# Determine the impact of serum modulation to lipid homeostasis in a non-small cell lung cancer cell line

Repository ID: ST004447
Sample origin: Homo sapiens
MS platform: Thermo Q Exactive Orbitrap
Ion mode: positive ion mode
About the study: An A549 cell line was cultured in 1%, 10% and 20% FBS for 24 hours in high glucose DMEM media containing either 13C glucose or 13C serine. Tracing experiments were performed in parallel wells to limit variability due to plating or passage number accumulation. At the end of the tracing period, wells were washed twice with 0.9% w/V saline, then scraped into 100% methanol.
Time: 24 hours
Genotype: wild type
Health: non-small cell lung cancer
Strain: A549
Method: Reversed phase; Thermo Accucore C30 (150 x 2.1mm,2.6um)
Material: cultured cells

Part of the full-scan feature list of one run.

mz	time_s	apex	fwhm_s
320.170	102	6.3e6	28
573.252	124	7.9e6	27
325.125	124	4.2e6	27
397.147	124	1.3e6	25
258.110	132	4.0e6	23
261.120	132	3.3e6	23
323.146	134	1.4e6	19
334.186	134	1.3e6	26
311.146	134	1.2e6	19
381.188	134	1.2e6	20
295.115	134	1.2e6	18
325.162	135	1.2e6	20
589.226	138	2.6e6	38
318.191	139	1.9e6	28
362.217	143	2.1e6	34
378.212	147	1.9e6	40
274.274	161	2.1e6	36
304.300	176	4.3e6	52
332.331	245	4.0e6	57
315.174	285	1.4e6	46
496.340	362	4.2e6	51
522.355	388	1.4e6	57
515.387	464	2.2e6	44
525.374	573	2.4e6	34
524.371	576	8.2e6	35
543.418	689	1.9e6	25
437.344	772	1.3e6	17
436.341	774	5.0e6	17
414.269	774	4.5e6	17
429.239	774	4.4e6	18
209.080	774	1.9e6	13
819.516	774	1.9e6	11
391.284	775	4.6e7	14
798.587	775	1.0e7	11
803.542	776	1.2e7	11
413.265	777	1.7e7	18
368.425	835	7.8e6	12
326.341	858	1.7e6	9
298.310	859	1.4e6	10
312.326	862	2.0e7	10
776.232	887	1.6e6	21
338.341	892	1.4e7	52
360.323	892	1.9e6	56
326.341	892	1.8e6	8
774.280	892	1.8e6	8
728.522	897	1.4e6	11
884.544	904	3.1e6	7
890.564	904	2.0e6	6
573.250	918	2.0e6	6
340.356	922	2.4e6	8
850.251	944	2.0e6	11
679.448	947	1.7e6	6
680.522	959	5.0e6	10
706.538	968	5.6e6	11
429.372	971	4.1e6	6
469.365	971	1.5e6	6
675.543	976	1.1e7	9
791.307	976	1.5e6	5
686.533	980	2.0e6	10
678.506	981	4.4e6	10
689.543	981	2.5e6	10
681.516	981	2.5e6	10
687.536	981	2.5e6	10
688.539	981	1.9e6	10
682.519	981	1.8e6	10
685.529	981	1.7e6	9
693.556	981	1.6e6	10
807.562	985	2.4e6	13
709.584	987	1.7e6	8
804.552	987	1.2e6	16
701.558	988	1.8e7	8
723.539	988	1.8e6	8
711.592	988	1.6e6	8
707.577	988	1.2e6	8
710.614	988	9.3e6	8
924.269	988	2.9e6	8
854.568	988	1.7e6	8
707.532	989	7.5e6	19
715.558	989	4.2e6	20
713.551	989	4.0e6	20
717.565	989	3.2e6	20
711.545	991	2.5e6	20
531.407	995	1.5e6	15
754.537	995	1.8e6	9
757.547	995	1.4e6	10
704.522	1000	8.1e6	20
714.555	1000	2.6e6	20
712.548	1000	2.6e6	20
710.542	1000	2.1e6	20
716.561	1000	2.0e6	20
830.568	1004	2.0e6	10
733.547	1005	1.2e7	24
737.560	1005	1.4e6	24
677.558	1005	1.4e6	8
855.652	1006	2.2e6	6
739.567	1007	2.2e6	24
741.574	1007	2.7e6	25
745.587	1007	1.4e6	28
738.564	1007	1.4e6	29
730.537	1008	9.6e6	31
856.584	1010	2.8e6	9
689.559	1012	1.0e7	8
692.522	1017	3.2e6	9
695.531	1017	1.6e6	9
780.553	1022	1.7e7	9
783.563	1022	1.1e7	9
791.589	1022	4.3e6	9
789.582	1022	3.1e6	8
790.586	1022	3.0e6	9
795.602	1022	2.8e6	9
788.579	1022	2.2e6	9
536.165	1023	3.5e6	19
787.576	1023	1.6e6	9
721.547	1024	5.6e6	18
693.599	1024	2.3e6	6
998.288	1026	2.7e6	6
806.568	1027	1.2e7	10
664.527	1027	1.5e6	11
768.553	1029	1.6e6	9
723.569	1031	1.2e7	10
738.506	1032	1.2e6	6
718.537	1033	7.3e6	20
794.568	1034	1.8e6	14
797.578	1035	1.7e6	15
764.521	1036	3.2e6	7
767.531	1036	2.0e6	8
767.589	1039	1.2e6	13
747.562	1039	5.9e6	19
730.536	1040	1.0e7	9
744.552	1040	5.5e6	17
743.580	1040	1.7e6	8
681.521	1040	1.6e6	6
739.567	1040	1.5e6	8
756.552	1041	8.5e6	11
759.562	1041	7.7e6	13
690.542	1041	1.4e6	17
769.595	1041	1.3e6	12
773.577	1042	2.6e6	15
735.587	1042	1.5e6	8
731.574	1042	1.5e6	9
725.554	1043	1.8e7	9
821.617	1043	7.1e6	10
770.567	1043	2.2e6	17
737.594	1043	1.2e6	8
719.624	1043	6.0e6	8
816.600	1043	5.8e6	10
814.593	1043	4.0e6	9
741.528	1043	1.2e6	8
809.577	1044	2.6e7	10
707.586	1044	1.6e7	8
817.604	1044	9.6e6	10
723.638	1044	3.9e6	7
813.590	1044	3.5e6	10
733.580	1044	1.8e6	9
729.569	1044	1.2e6	10
703.574	1044	3.1e8	8
806.567	1044	3.6e7	9
711.599	1044	3.4e7	8
709.592	1044	2.7e7	8
715.612	1044	2.1e7	7
815.597	1044	6.5e6	11
812.586	1044	3.0e6	10
727.651	1044	1.5e6	8
733.625	1047	3.3e6	8
706.537	1048	7.8e7	8
709.547	1048	4.4e7	8
717.573	1048	4.3e7	8
715.566	1048	3.8e7	8
716.569	1048	3.4e7	8
714.563	1048	3.4e7	8
721.586	1048	3.0e7	7
712.556	1048	2.6e7	8
713.560	1048	2.5e7	8
832.582	1048	2.3e7	9
835.592	1048	2.2e7	10
725.599	1048	2.0e7	7
729.612	1048	1.3e7	7
858.598	1048	1.3e6	11
737.548	1048	1.2e6	4
728.517	1048	2.3e6	8
757.572	1048	1.3e6	6
739.555	1048	1.2e6	5
764.555	1050	4.9e6	7
543.546	1052	7.7e6	6
525.535	1052	5.1e6	5
754.533	1052	5.5e6	18
757.542	1052	4.6e6	12
790.571	1052	2.0e6	8
763.563	1052	1.7e6	7
735.562	1053	1.6e8	15
743.588	1053	7.9e7	16
741.582	1053	6.6e7	16
742.585	1053	5.2e7	17
747.601	1053	4.8e7	16
740.578	1053	4.6e7	18
739.575	1053	4.3e7	16
738.572	1053	3.5e7	18
734.559	1053	3.5e7	18
751.615	1053	1.7e7	16
755.628	1053	1.1e7	16
